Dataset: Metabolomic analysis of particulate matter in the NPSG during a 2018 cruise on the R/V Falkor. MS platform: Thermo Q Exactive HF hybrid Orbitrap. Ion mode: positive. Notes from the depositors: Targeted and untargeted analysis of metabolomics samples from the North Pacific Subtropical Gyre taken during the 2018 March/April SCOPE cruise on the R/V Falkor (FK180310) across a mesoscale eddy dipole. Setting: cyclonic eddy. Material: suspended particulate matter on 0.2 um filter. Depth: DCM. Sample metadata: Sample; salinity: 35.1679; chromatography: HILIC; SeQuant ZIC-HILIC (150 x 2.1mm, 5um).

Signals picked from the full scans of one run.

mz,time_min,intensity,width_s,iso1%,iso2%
694.849,21.21,4.9e6,86,-,-
738.813,21.21,4.6e6,73,12,-
274.936,21.21,3.6e6,104,6,-
130.958,21.21,3.0e6,33,-,-
601.848,21.21,2.3e6,57,-,-
782.776,21.21,1.8e6,69,15,-
612.839,21.21,1.8e6,58,-,-
707.812,21.21,1.5e6,56,-,-
789.823,21.21,1.4e6,54,-,-
541.820,21.21,1.2e6,57,-,-
791.795,21.21,1.2e6,56,14,-
381.878,21.21,1.2e6,90,-,-
251.945,21.21,8.0e5,23,-,-
157.084,21.21,7.5e5,54,-,-
466.842,21.21,7.3e5,64,-,-
770.314,21.21,7.3e5,35,-,-
579.866,21.21,6.4e5,27,-,-
302.905,21.21,6.0e5,72,-,-
466.858,21.21,5.2e5,21,-,-
824.766,21.21,4.7e5,16,-,-
823.296,21.21,4.4e5,41,-,-
236.934,21.21,4.2e5,33,-,-
637.797,21.21,3.9e5,37,-,-
342.898,21.21,3.4e5,40,-,-
884.796,21.23,3.1e6,74,-,-
811.804,21.23,2.5e6,56,-,-
853.795,21.23,2.3e6,56,-,-
519.840,21.23,7.8e5,56,-,-
171.099,21.23,4.6e5,41,-,-
426.869,21.23,4.4e5,78,-,-
870.703,21.23,3.8e5,33,-,-
698.794,21.24,3.1e6,73,-,-
358.893,21.24,2.5e6,85,-,-
804.760,21.24,1.6e6,72,-,-
826.740,21.24,1.3e6,58,12,-
742.758,21.24,1.3e6,65,-,-
844.776,21.24,1.1e6,57,-,-
718.803,21.24,9.8e5,48,-,-
802.784,21.24,9.3e5,21,-,-
550.839,21.24,9.1e5,55,-,-
687.803,21.24,8.5e5,56,-,-
675.342,21.24,8.0e5,26,-,-
686.332,21.24,6.9e5,34,-,-
843.806,21.24,5.0e5,15,-,-
886.767,21.24,4.9e5,7,-,-
673.807,21.24,3.5e5,25,-,-
539.848,21.26,1.0e6,48,-,-
549.870,21.26,7.6e5,88,-,-
645.812,21.26,7.4e5,57,-,-
487.869,21.26,7.1e5,81,-,-
398.886,21.26,6.2e5,72,-,-
662.817,21.26,4.0e5,11,-,-
211.952,21.26,3.3e5,32,-,-
528.857,21.27,9.8e5,35,-,-
793.767,21.27,4.6e5,25,-,-
357.909,21.27,4.0e5,27,-,-
127.970,21.27,3.6e5,33,-,-
634.821,21.29,1.1e6,55,-,-
602.850,21.29,3.2e5,16,-,-
747.831,21.30,1.6e6,56,-,-
526.884,21.32,1.2e7,99,-,-
275.914,21.32,2.2e6,99,-,-
236.922,21.32,1.5e6,102,-,-
831.814,21.32,1.0e6,41,-,-
873.806,21.32,7.5e5,51,21,-
771.785,21.32,6.7e5,49,-,-
633.350,21.32,6.0e5,41,-,-
404.887,21.32,4.8e5,91,-,-
615.815,21.32,4.4e5,19,-,-
865.287,21.32,3.8e5,9,-,-
550.870,21.33,4.6e5,61,-,-
739.314,21.33,4.2e5,29,-,-
477.846,21.33,3.8e5,26,-,-
620.826,21.33,3.4e5,19,-,-
208.939,21.35,7.7e6,104,1,-
94.046,21.35,1.9e6,49,-,-
105.043,21.35,1.2e6,11,-,-
169.950,21.35,7.5e5,96,-,-
106.972,21.35,4.1e5,42,-,-
314.903,21.36,5.3e6,98,-,-
420.868,21.36,3.4e6,94,-,-
169.980,21.36,9.8e5,106,-,-
297.922,21.36,7.2e5,101,-,-
572.821,21.36,3.5e5,14,-,-
779.834,21.36,3.5e5,58,-,-
632.848,21.38,1.1e7,82,-,-
644.841,21.38,3.7e5,4,-,-
600.817,21.38,3.6e5,7,-,-
94.546,21.38,3.3e5,11,-,-
129.957,21.39,4.9e6,108,-,-
78.956,21.39,1.8e6,63,-,-
425.868,21.39,6.6e5,80,-,-
861.783,21.39,5.4e5,6,-,-
695.852,21.39,4.9e5,82,64,-
526.834,21.39,4.9e5,83,-,-
788.791,21.43,4.3e5,15,-,-
682.827,21.46,7.3e5,26,-,-
330.877,21.46,3.8e5,10,-,-
144.928,21.48,1.3e7,20,-,-
250.892,21.48,6.1e6,15,-,-
290.884,21.48,5.6e6,16,3,6
396.849,21.48,2.3e6,20,-,-
334.874,21.48,1.6e6,13,-,-
462.821,21.48,1.6e6,21,-,-
502.839,21.48,8.4e5,14,-,-
777.800,21.48,8.0e5,19,-,-
440.840,21.48,7.9e5,19,-,-
480.857,21.48,7.8e5,16,-,-
670.804,21.48,7.6e5,11,-,-
850.791,21.48,6.9e5,18,-,-
524.822,21.48,6.0e5,15,-,-
830.782,21.48,5.6e5,10,-,-
82.538,21.48,5.5e5,8,-,-
692.786,21.48,5.2e5,6,-,-
746.800,21.48,4.9e5,11,-,-
608.803,21.48,4.9e5,11,-,-
630.786,21.48,4.7e5,14,-,-
609.835,21.48,4.6e5,13,-,-
224.913,21.48,4.5e5,6,-,-
754.786,21.48,4.5e5,6,-,-
252.890,21.48,4.3e5,13,-,-
674.750,21.48,4.3e5,11,-,-
608.778,21.48,4.1e5,18,-,-
637.795,21.48,4.1e5,4,-,-
652.766,21.48,4.0e5,23,-,-
228.910,21.48,3.7e5,10,-,-
736.749,21.48,3.5e5,17,-,-
799.781,21.48,3.3e5,14,-,-
268.903,21.48,3.2e5,21,-,-
356.856,21.49,3.2e6,18,-,-
184.920,21.49,2.3e6,14,-,-
146.926,21.49,1.1e6,18,-,-
568.785,21.49,1.1e6,16,-,-
542.858,21.49,1.0e6,14,-,-
502.814,21.49,9.9e5,19,-,-
766.809,21.49,9.0e5,13,-,-
418.857,21.49,8.7e5,16,-,-
564.840,21.49,8.7e5,15,-,-
648.823,21.49,8.5e5,19,-,-
312.892,21.49,8.4e5,14,-,-
735.809,21.49,8.2e5,21,-,-
732.805,21.49,7.8e5,11,-,-
724.818,21.49,7.6e5,14,-,-
586.822,21.49,7.2e5,21,-,-
819.791,21.49,7.1e5,22,25,-
651.826,21.49,6.2e5,14,-,-
693.818,21.49,5.8e5,26,-,-
710.822,21.49,5.7e5,20,-,-
640.835,21.49,5.3e5,21,-,-
816.787,21.49,5.2e5,18,-,-
589.826,21.49,5.1e5,6,-,-
626.840,21.49,4.6e5,18,-,-
715.800,21.49,4.5e5,4,-,-
714.769,21.49,4.3e5,11,-,-
436.842,21.49,4.0e5,19,-,-
794.805,21.49,3.6e5,14,-,-
549.806,21.49,3.6e5,7,-,-
631.817,21.49,3.2e5,11,-,-
